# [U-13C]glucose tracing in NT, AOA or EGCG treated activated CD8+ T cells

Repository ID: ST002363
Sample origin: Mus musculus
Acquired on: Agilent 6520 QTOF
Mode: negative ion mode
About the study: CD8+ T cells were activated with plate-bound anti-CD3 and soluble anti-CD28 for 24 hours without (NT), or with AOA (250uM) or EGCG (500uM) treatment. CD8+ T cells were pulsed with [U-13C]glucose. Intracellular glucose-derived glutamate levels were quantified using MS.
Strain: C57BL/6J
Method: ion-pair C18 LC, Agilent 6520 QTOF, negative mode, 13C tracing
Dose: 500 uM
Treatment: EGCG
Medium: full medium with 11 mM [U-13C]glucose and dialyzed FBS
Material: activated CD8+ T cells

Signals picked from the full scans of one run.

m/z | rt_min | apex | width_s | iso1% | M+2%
269.131 | 1.88 | 1.7e4 | 2 | 16 | -
267.091 | 1.88 | 5.7e3 | 1 | - | -
115.002 | 1.88 | 2.0e4 | 1 | 5 | -
301.121 | 1.89 | 2.4e4 | 2 | 16 | -
139.006 | 1.89 | 7.9e3 | 1 | - | -
371.059 | 1.89 | 4.5e3 | 1 | 21 | -
188.038 | 1.90 | 1.2e4 | 2 | - | -
218.103 | 1.94 | 2.4e4 | 9 | - | -
115.003 | 2.03 | 1.2e4 | 1 | - | -
281.098 | 2.03 | 8.2e3 | 9 | 13 | -
117.011 | 2.03 | 6.0e3 | 1 | - | -
61.988 | 2.12 | 9.6e3 | 14 | - | -
100.960 | 2.22 | 1.3e4 | 3 | - | -
115.002 | 2.27 | 8.2e3 | 4 | - | -
129.019 | 2.32 | 4.8e3 | 13 | - | -
177.017 | 2.35 | 5.2e3 | 3 | - | -
175.015 | 2.35 | 9.4e3 | 3 | - | -
173.009 | 2.35 | 4.7e3 | 3 | - | -
117.019 | 2.36 | 8.0e3 | 9 | 11 | -
182.990 | 2.46 | 4.6e3 | 74 | - | -
353.047 | 2.67 | 7.0e3 | 14 | - | -
149.994 | 2.91 | 1.3e4 | 89 | - | -
145.009 | 2.92 | 1.4e4 | 83 | - | -
248.973 | 2.95 | 3.2e4 | 88 | - | -
296.986 | 2.99 | 6.0e3 | 70 | - | -
259.002 | 3.30 | 4.7e3 | 45 | - | -
244.992 | 3.33 | 5.2e3 | 22 | 11 | -
226.994 | 3.34 | 7.4e3 | 33 | - | -
194.990 | 3.37 | 8.2e3 | 22 | - | -
130.993 | 3.38 | 6.2e3 | 17 | - | -
176.999 | 3.38 | 5.3e3 | 29 | - | -
133.050 | 3.47 | 2.2e4 | 19 | - | -
100.933 | 3.47 | 1.1e4 | 29 | - | -
117.003 | 3.52 | 4.6e3 | 30 | - | -
307.111 | 3.56 | 1.1e4 | 14 | - | -
218.103 | 3.57 | 1.4e4 | 10 | - | -
119.034 | 3.60 | 1.1e4 | 29 | - | -
339.200 | 3.68 | 5.5e3 | 5 | 26 | 8
112.986 | 3.69 | 6.9e5 | 17 | 2 | 1
226.985 | 3.69 | 9.7e3 | 7 | - | -
68.996 | 3.70 | 1.7e5 | 17 | 1 | -
325.184 | 3.70 | 1.2e4 | 5 | 23 | 9
311.168 | 3.71 | 1.2e4 | 4 | 18 | -
279.059 | 3.73 | 5.1e3 | 10 | - | -
297.153 | 3.73 | 4.6e3 | 4 | 21 | -
257.077 | 3.74 | 1.8e4 | 6 | 14 | 7
128.035 | 3.75 | 3.7e5 | 16 | 6 | 1
247.062 | 3.75 | 1.4e4 | 5 | 16 | 23
175.024 | 3.75 | 5.3e3 | 9 | - | -
147.029 | 3.86 | 3.2e4 | 11 | - | -
129.023 | 3.86 | 4.8e3 | 4 | - | -
100.960 | 3.86 | 6.0e4 | 3 | - | -
235.053 | 3.87 | 6.1e3 | 13 | - | -
447.134 | 3.88 | 7.7e3 | 12 | 21 | 10
135.021 | 3.88 | 4.6e4 | 23 | - | -
61.988 | 3.88 | 1.2e4 | 17 | - | -
233.048 | 3.88 | 1.1e4 | 12 | - | -
136.024 | 3.88 | 2.9e4 | 23 | - | -
115.003 | 3.88 | 8.7e3 | 24 | - | -
137.027 | 3.89 | 1.2e4 | 22 | - | -
133.014 | 3.90 | 1.1e5 | 22 | 17 | -
278.033 | 4.01 | 4.8e3 | 9 | - | -
371.059 | 4.02 | 9.9e3 | 2 | 23 | -
277.029 | 4.02 | 6.5e3 | 11 | - | -
275.022 | 4.03 | 6.4e3 | 9 | - | -
175.016 | 4.13 | 3.2e4 | 2 | - | -
353.048 | 4.13 | 1.7e4 | 2 | 22 | -
177.022 | 4.13 | 1.7e4 | 2 | - | -
173.008 | 4.13 | 1.3e4 | 2 | - | -
130.022 | 4.13 | 1.0e4 | 2 | - | -
176.019 | 4.13 | 8.9e3 | 2 | - | -
132.029 | 4.13 | 6.0e3 | 2 | - | -
129.019 | 4.13 | 5.0e3 | 2 | - | -
178.025 | 4.14 | 8.6e3 | 2 | - | -
68.996 | 4.16 | 7.5e4 | 65 | - | -
112.986 | 4.19 | 3.0e5 | 65 | - | -
174.040 | 4.21 | 8.8e3 | 3 | - | -
447.134 | 4.22 | 9.1e4 | 2 | 18 | 5
113.989 | 4.25 | 7.2e3 | 64 | - | -
273.127 | 4.34 | 1.4e4 | 6 | 29 | -
270.947 | 4.45 | 4.9e3 | 5 | - | -
272.945 | 4.47 | 5.1e3 | 5 | 9 | -
128.011 | 4.50 | 4.5e3 | 11 | - | -
568.361 | 4.55 | 1.3e4 | 5 | 38 | 9
177.040 | 4.57 | 6.9e3 | 8 | - | -
566.347 | 4.57 | 1.6e4 | 4 | 34 | -
498.289 | 4.58 | 7.4e3 | 2 | 31 | 29
540.330 | 4.61 | 4.0e4 | 4 | 31 | 8
543.340 | 4.61 | 6.0e3 | 4 | 31 | 11
498.290 | 4.64 | 7.0e3 | 2 | 29 | -
480.308 | 4.66 | 5.1e3 | 5 | 45 | -
568.361 | 4.66 | 1.5e4 | 2 | 36 | 10
566.346 | 4.68 | 1.9e4 | 2 | 32 | -
175.024 | 4.70 | 1.1e4 | 6 | - | -
540.330 | 4.71 | 4.7e4 | 2 | 27 | 7
543.339 | 4.71 | 7.2e3 | 2 | 27 | 11
149.045 | 4.73 | 1.8e4 | 8 | 7 | -
966.001 | 4.77 | 5.0e3 | 15 | - | -
265.048 | 5.01 | 2.7e4 | 4 | 10 | -
289.069 | 5.10 | 9.5e3 | 4 | 14 | 10
157.036 | 5.13 | 9.9e3 | 5 | - | -
1033.988 | 5.14 | 5.6e3 | 4 | 27 | 5
195.032 | 5.17 | 3.2e4 | 27 | - | -
194.029 | 5.17 | 2.0e4 | 27 | - | -
196.036 | 5.17 | 1.9e4 | 23 | - | -
130.087 | 5.17 | 1.1e4 | 2 | - | -
197.039 | 5.17 | 7.7e3 | 27 | - | -
193.026 | 5.18 | 6.9e4 | 27 | - | -
191.019 | 5.18 | 5.1e4 | 27 | 21 | -
196.069 | 5.19 | 1.0e4 | 1 | - | -
124.991 | 5.20 | 1.3e4 | 2 | - | -
196.037 | 5.22 | 1.8e4 | 4 | - | -
139.984 | 5.27 | 5.7e3 | 4 | - | -
622.299 | 5.33 | 1.1e4 | 3 | 32 | 20
619.289 | 5.33 | 5.9e3 | 3 | 35 | 26
955.974 | 5.35 | 1.3e4 | 19 | 22 | 36
179.056 | 5.35 | 2.0e4 | 7 | 8 | -
160.842 | 5.40 | 1.0e4 | 7 | - | -
162.839 | 5.40 | 1.0e4 | 7 | - | -
197.808 | 5.44 | 1.6e4 | 14 | - | -
195.810 | 5.44 | 1.2e4 | 15 | - | -
199.805 | 5.44 | 7.5e3 | 12 | - | -
182.835 | 5.50 | 1.1e4 | 6 | - | -
258.765 | 5.51 | 2.8e4 | 6 | - | -
480.564 | 5.51 | 1.5e4 | 5 | - | -
486.556 | 5.51 | 5.7e3 | 5 | - | -
478.567 | 5.51 | 5.1e3 | 5 | - | -
256.768 | 5.51 | 1.8e4 | 7 | - | -
260.762 | 5.51 | 1.5e4 | 13 | - | -
556.494 | 5.51 | 1.5e4 | 4 | - | -
184.832 | 5.51 | 1.3e4 | 6 | - | -
408.628 | 5.51 | 1.3e4 | 6 | - | -
558.492 | 5.51 | 1.3e4 | 4 | - | -
484.559 | 5.51 | 1.1e4 | 5 | - | -
336.693 | 5.51 | 1.1e4 | 6 | - | -
554.497 | 5.51 | 1.1e4 | 4 | - | -
632.425 | 5.51 | 1.1e4 | 4 | - | -
706.358 | 5.51 | 1.1e4 | 4 | - | -
1006.085 | 5.51 | 1.0e4 | 3 | 11 | 66
708.355 | 5.51 | 7.5e3 | 5 | - | -
634.422 | 5.51 | 7.1e3 | 4 | - | -
560.489 | 5.51 | 6.5e3 | 5 | - | -
404.634 | 5.51 | 5.8e3 | 5 | - | -
854.225 | 5.51 | 5.2e3 | 3 | 13 | 102
776.296 | 5.51 | 4.7e3 | 3 | 20 | -
108.902 | 5.52 | 1.7e5 | 14 | - | -
110.899 | 5.52 | 1.3e5 | 14 | - | -
332.698 | 5.52 | 3.4e4 | 6 | - | -
334.696 | 5.52 | 2.6e4 | 6 | - | -
330.701 | 5.52 | 1.7e4 | 5 | - | -
482.562 | 5.52 | 1.7e4 | 5 | - | -
406.631 | 5.52 | 1.4e4 | 5 | - | -
630.428 | 5.52 | 1.1e4 | 4 | - | -
1002.091 | 5.52 | 1.0e4 | 3 | 14 | 108
704.360 | 5.52 | 9.2e3 | 5 | - | -
778.294 | 5.52 | 8.4e3 | 3 | 28 | -
628.430 | 5.52 | 7.0e3 | 5 | - | -
784.287 | 5.52 | 6.2e3 | 4 | - | -
1000.093 | 5.52 | 5.6e3 | 3 | 11 | -
186.829 | 5.52 | 5.6e3 | 5 | - | -
112.896 | 5.52 | 2.7e4 | 6 | - | -
780.291 | 5.52 | 1.1e4 | 4 | 24 | 85
410.626 | 5.52 | 8.0e3 | 4 | - | -
262.760 | 5.52 | 5.4e3 | 5 | - | -
702.363 | 5.52 | 5.3e3 | 6 | - | -
118.931 | 5.59 | 6.8e3 | 6 | - | -
132.013 | 5.64 | 4.6e3 | 1 | - | -
197.808 | 5.72 | 1.2e4 | 7 | - | -
199.804 | 5.72 | 6.1e3 | 7 | - | -
195.811 | 5.75 | 9.8e3 | 8 | - | -
957.972 | 5.78 | 4.5e3 | 9 | - | -
162.838 | 5.78 | 1.1e4 | 7 | - | -
160.842 | 5.79 | 1.1e4 | 7 | - | -
112.986 | 5.80 | 1.2e5 | 9 | - | -
68.996 | 5.81 | 2.7e4 | 9 | 1 | -
955.975 | 5.81 | 1.2e4 | 9 | 22 | -
736.467 | 5.88 | 1.0e4 | 7 | - | -
910.345 | 5.88 | 6.0e3 | 7 | - | -
618.552 | 5.89 | 2.0e4 | 7 | - | -
734.470 | 5.89 | 8.1e3 | 7 | - | -
498.640 | 5.89 | 6.5e3 | 7 | - | -
852.386 | 5.90 | 1.0e4 | 7 | - | -
738.465 | 5.90 | 7.8e3 | 7 | 33 | 54
328.757 | 5.90 | 2.5e4 | 7 | - | -
330.754 | 5.90 | 1.1e4 | 7 | - | -
854.383 | 5.90 | 9.6e3 | 7 | - | -
382.722 | 5.90 | 8.6e3 | 7 | - | -
1026.262 | 5.90 | 6.8e3 | 7 | 30 | -
790.432 | 5.90 | 6.4e3 | 7 | - | -
619.551 | 5.90 | 5.9e3 | 6 | - | -
624.549 | 5.90 | 5.6e3 | 6 | - | -
914.340 | 5.90 | 5.1e3 | 7 | - | -
152.884 | 5.91 | 3.3e4 | 7 | - | -
444.675 | 5.91 | 2.6e4 | 7 | - | -
502.634 | 5.91 | 2.5e4 | 7 | 3 | 74
560.593 | 5.91 | 2.2e4 | 7 | - | -
620.549 | 5.91 | 2.0e4 | 7 | 22 | -
386.716 | 5.91 | 1.8e4 | 7 | - | -
324.763 | 5.91 | 1.7e4 | 7 | - | -
680.506 | 5.91 | 1.1e4 | 7 | - | -
440.681 | 5.91 | 8.8e3 | 7 | - | -
972.299 | 5.91 | 7.2e3 | 7 | - | -
682.508 | 5.91 | 5.4e3 | 7 | - | -
556.598 | 5.91 | 5.0e3 | 7 | - | -
326.761 | 5.91 | 3.1e4 | 7 | - | -
500.637 | 5.91 | 1.9e4 | 7 | - | -
676.511 | 5.91 | 1.4e4 | 7 | 33 | -
616.555 | 5.91 | 1.1e4 | 7 | 36 | -
1028.260 | 5.91 | 8.3e3 | 7 | 30 | -
968.303 | 5.91 | 6.9e3 | 7 | - | -
648.531 | 5.91 | 6.0e3 | 7 | - | -
650.530 | 5.91 | 4.9e3 | 7 | - | -
766.447 | 5.91 | 4.5e3 | 7 | - | -
208.845 | 5.92 | 2.0e4 | 7 | - | -
562.590 | 5.92 | 2.0e4 | 7 | - | -
384.719 | 5.92 | 1.8e4 | 7 | - | -
96.922 | 5.92 | 1.7e4 | 8 | - | -
446.672 | 5.92 | 1.6e4 | 7 | - | -
792.429 | 5.92 | 1.5e4 | 7 | - | -
564.587 | 5.92 | 1.1e4 | 7 | - | -
647.532 | 5.92 | 5.3e3 | 7 | - | -
974.298 | 5.92 | 4.7e3 | 7 | - | -
92.928 | 5.92 | 8.8e4 | 8 | - | -
270.799 | 5.92 | 5.2e4 | 7 | - | -
266.805 | 5.92 | 5.1e4 | 7 | - | -
272.796 | 5.92 | 1.7e4 | 7 | - | -
506.628 | 5.92 | 9.0e3 | 7 | - | -
970.301 | 5.92 | 8.2e3 | 7 | - | -
674.514 | 5.92 | 7.2e3 | 7 | - | -
912.342 | 5.92 | 6.8e3 | 7 | 42 | -
850.388 | 5.92 | 6.2e3 | 7 | - | -
649.530 | 5.92 | 6.1e3 | 7 | - | -
268.802 | 5.92 | 8.5e4 | 7 | - | -
94.925 | 5.92 | 5.5e4 | 8 | - | -
150.887 | 5.92 | 3.4e4 | 7 | - | -
210.843 | 5.92 | 2.6e4 | 8 | - | -
794.426 | 5.92 | 2.1e4 | 7 | - | -
796.424 | 5.92 | 1.8e4 | 7 | - | -
558.596 | 5.92 | 1.6e4 | 7 | - | -
678.508 | 5.92 | 1.6e4 | 7 | - | -
212.840 | 5.92 | 1.3e4 | 8 | - | -
622.547 | 5.92 | 1.2e4 | 7 | 18 | -
154.881 | 5.92 | 1.2e4 | 7 | - | -
1030.258 | 5.92 | 7.5e3 | 7 | - | -
448.669 | 5.92 | 6.9e3 | 7 | - | -
765.448 | 5.92 | 4.6e3 | 7 | - | -
442.678 | 5.93 | 2.3e4 | 7 | - | -
798.422 | 5.93 | 1.1e4 | 7 | 15 | 47
1032.255 | 5.93 | 5.3e3 | 7 | 19 | -
388.713 | 5.93 | 9.3e3 | 7 | - | -
856.381 | 5.93 | 6.5e3 | 7 | 23 | 56
628.578 | 5.94 | 5.0e3 | 1 | - | -
278.830 | 5.95 | 1.6e4 | 1 | - | -
452.706 | 5.95 | 7.4e3 | 2 | - | -
336.789 | 5.95 | 6.8e3 | 2 | - | -
454.704 | 5.95 | 6.4e3 | 2 | - | -
512.662 | 5.95 | 6.3e3 | 1 | - | -
394.747 | 5.95 | 6.0e3 | 1 | - | -
510.664 | 5.95 | 5.9e3 | 1 | - | -
338.786 | 5.95 | 5.0e3 | 2 | - | -
570.621 | 5.95 | 4.9e3 | 1 | - | -
568.620 | 5.95 | 4.8e3 | 2 | - | -
630.578 | 5.95 | 4.6e3 | 1 | - | -
396.744 | 5.95 | 4.5e3 | 2 | - | -
276.833 | 5.95 | 1.3e4 | 1 | - | -
280.827 | 5.95 | 8.4e3 | 1 | - | -
220.871 | 5.95 | 7.5e3 | 1 | - | -
218.873 | 5.95 | 6.6e3 | 1 | - | -
346.816 | 5.95 | 4.9e3 | 1 | - | -
286.861 | 5.96 | 1.2e4 | 1 | - | -
288.859 | 5.96 | 1.0e4 | 1 | - | -
228.903 | 5.96 | 9.3e3 | 1 | - | -
230.900 | 5.96 | 6.6e3 | 1 | - | -
354.848 | 5.96 | 5.5e3 | 1 | - | -
356.846 | 5.96 | 5.1e3 | 1 | - | -
414.805 | 5.96 | 4.6e3 | 1 | - | -
102.956 | 5.96 | 4.7e4 | 2 | - | -
104.954 | 5.96 | 1.4e4 | 2 | - | -
296.890 | 5.96 | 1.3e4 | 1 | - | -
298.888 | 5.96 | 8.7e3 | 1 | - | -
364.877 | 5.96 | 8.3e3 | 1 | - | -
432.864 | 5.96 | 7.8e3 | 1 | - | -
170.944 | 5.96 | 5.7e3 | 2 | - | -
366.875 | 5.96 | 5.6e3 | 1 | - | -
628.795 | 5.96 | 5.1e3 | 1 | - | -
560.808 | 5.96 | 5.1e3 | 1 | - | -
434.862 | 5.96 | 5.0e3 | 1 | - | -
492.823 | 5.96 | 4.8e3 | 1 | - | -
558.811 | 5.96 | 4.7e3 | 1 | - | -
686.755 | 5.96 | 4.6e3 | 1 | - | -
490.825 | 5.96 | 4.6e3 | 1 | - | -
306.919 | 5.96 | 2.3e4 | 3 | - | -
238.931 | 5.96 | 2.2e4 | 3 | 4 | 32
568.840 | 5.96 | 8.6e3 | 1 | - | -
500.853 | 5.96 | 8.4e3 | 1 | - | -
636.827 | 5.96 | 8.0e3 | 2 | 10 | 69
308.916 | 5.96 | 7.7e3 | 3 | - | -
570.838 | 5.96 | 5.3e3 | 1 | - | -
502.850 | 5.96 | 5.1e3 | 1 | - | -
696.785 | 5.96 | 4.7e3 | 1 | - | -
694.785 | 5.96 | 4.6e3 | 1 | - | -
442.894 | 5.97 | 1.6e4 | 5 | 8 | 35
374.906 | 5.97 | 1.5e4 | 4 | - | -
704.815 | 5.97 | 6.5e3 | 2 | 25 | 83
772.802 | 5.97 | 6.3e3 | 2 | 34 | 67
376.903 | 5.97 | 5.4e3 | 5 | - | -
840.790 | 5.97 | 4.8e3 | 2 | 38 | 65
578.868 | 5.97 | 1.8e4 | 5 | 9 | 38
510.881 | 5.97 | 1.7e4 | 5 | 10 | 35
646.856 | 5.97 | 1.4e4 | 6 | - | -
648.854 | 5.97 | 5.0e3 | 6 | 14 | -
714.843 | 5.98 | 1.4e4 | 6 | 18 | -
782.831 | 5.98 | 1.3e4 | 6 | - | -
986.794 | 5.98 | 6.2e3 | 7 | 38 | -
784.829 | 5.98 | 4.5e3 | 6 | 17 | -
850.819 | 5.98 | 1.1e4 | 6 | 27 | -
918.807 | 5.99 | 7.7e3 | 7 | - | -
716.840 | 5.99 | 5.0e3 | 6 | - | -
787.847 | 6.01 | 4.6e3 | 12 | - | -
821.841 | 6.02 | 4.7e3 | 12 | 48 | -
855.835 | 6.03 | 4.9e3 | 12 | - | -
249.963 | 6.05 | 5.5e3 | 19 | - | -
725.877 | 6.07 | 6.0e3 | 11 | 39 | 6
520.910 | 6.08 | 7.5e4 | 18 | - | -
316.948 | 6.09 | 9.6e4 | 19 | 6 | -
452.923 | 6.09 | 7.8e4 | 19 | - | -
724.873 | 6.09 | 4.7e4 | 12 | - | -
1064.811 | 6.09 | 1.5e4 | 10 | - | -
962.830 | 6.09 | 9.2e3 | 10 | - | -
1098.806 | 6.09 | 7.0e3 | 10 | - | -
792.861 | 6.09 | 4.5e4 | 12 | - | -
860.848 | 6.09 | 3.4e4 | 11 | 17 | -
928.836 | 6.09 | 2.7e4 | 11 | - | -
758.867 | 6.09 | 8.9e3 | 11 | - | -
588.898 | 6.09 | 7.4e4 | 14 | 10 | -
656.885 | 6.09 | 5.1e4 | 13 | 12 | 5
521.914 | 6.10 | 7.1e3 | 12 | 40 | -
1132.799 | 6.10 | 1.2e4 | 10 | 25 | -
894.843 | 6.10 | 1.1e4 | 10 | - | -
384.935 | 6.11 | 7.3e4 | 19 | - | -
113.989 | 6.11 | 5.9e3 | 26 | - | -
826.855 | 6.11 | 1.2e4 | 11 | - | -
861.856 | 6.11 | 5.6e3 | 4 | - | -
996.823 | 6.12 | 2.0e4 | 11 | - | -
793.864 | 6.12 | 6.7e3 | 10 | - | -
1166.794 | 6.12 | 5.4e3 | 9 | - | -
1030.819 | 6.12 | 7.5e3 | 10 | - | -
1336.762 | 6.13 | 5.9e3 | 9 | - | -
1234.781 | 6.13 | 4.8e3 | 9 | - | -
1268.775 | 6.14 | 7.4e3 | 10 | - | -
1200.787 | 6.14 | 9.4e3 | 10 | - | -
966.002 | 6.19 | 1.4e4 | 16 | 25 | -
657.947 | 6.19 | 7.4e3 | 2 | - | -
929.895 | 6.19 | 5.6e3 | 2 | - | -
453.987 | 6.19 | 5.5e3 | 3 | 18 | -
793.916 | 6.20 | 6.5e3 | 3 | - | -
386.003 | 6.20 | 5.0e3 | 3 | - | -
1132.798 | 6.24 | 1.1e4 | 3 | 22 | -
894.843 | 6.24 | 9.9e3 | 3 | 19 | -
1200.786 | 6.24 | 8.2e3 | 3 | 32 | -
1030.818 | 6.24 | 6.7e3 | 3 | 26 | -
996.824 | 6.25 | 1.8e4 | 3 | - | -
826.855 | 6.25 | 1.1e4 | 3 | 20 | -
758.867 | 6.25 | 7.9e3 | 3 | 15 | -
521.913 | 6.25 | 7.0e3 | 4 | - | -
1268.775 | 6.25 | 6.6e3 | 3 | - | -
1336.762 | 6.25 | 5.0e3 | 3 | 34 | -
1064.810 | 6.25 | 1.4e4 | 3 | 22 | 7
962.831 | 6.25 | 8.4e3 | 3 | 21 | -
1098.807 | 6.25 | 6.0e3 | 3 | 29 | -
1166.794 | 6.25 | 5.0e3 | 3 | - | -
589.901 | 6.26 | 7.2e3 | 4 | 48 | -
793.861 | 6.26 | 6.1e3 | 2 | 36 | -
248.960 | 6.26 | 1.1e5 | 19 | - | -
180.972 | 6.26 | 3.9e4 | 20 | - | -
453.926 | 6.26 | 6.7e3 | 19 | 38 | -
657.888 | 6.26 | 5.5e3 | 3 | - | -
385.938 | 6.26 | 5.0e3 | 19 | - | -
112.986 | 6.26 | 2.4e5 | 26 | - | -
934.346 | 6.26 | 4.8e3 | 2 | 24 | -
900.353 | 6.27 | 5.1e3 | 2 | 25 | -
1143.820 | 6.27 | 5.0e3 | 2 | 32 | 14
803.881 | 6.27 | 1.4e4 | 2 | 18 | 12
871.869 | 6.27 | 1.3e4 | 2 | 21 | 11
939.857 | 6.27 | 9.9e3 | 2 | 25 | 12
1007.845 | 6.27 | 8.2e3 | 2 | 23 | 12
1075.832 | 6.27 | 7.0e3 | 2 | 27 | 11
667.907 | 6.28 | 2.0e4 | 2 | 16 | 10
599.919 | 6.28 | 2.0e4 | 2 | 15 | 10
735.894 | 6.28 | 1.6e4 | 2 | 17 | 10
395.957 | 6.28 | 2.8e4 | 2 | 12 | 8
463.944 | 6.28 | 2.4e4 | 3 | 11 | 7
531.931 | 6.28 | 2.3e4 | 2 | 14 | 7
882.890 | 6.28 | 6.1e3 | 2 | 31 | 21
1018.866 | 6.28 | 4.9e3 | 2 | 30 | -
950.878 | 6.28 | 4.9e3 | 2 | 31 | 18
327.969 | 6.28 | 2.9e4 | 2 | 9 | 7
746.915 | 6.28 | 9.3e3 | 2 | 20 | 19
678.928 | 6.28 | 9.1e3 | 2 | 20 | 14
814.903 | 6.28 | 7.3e3 | 2 | 26 | 20
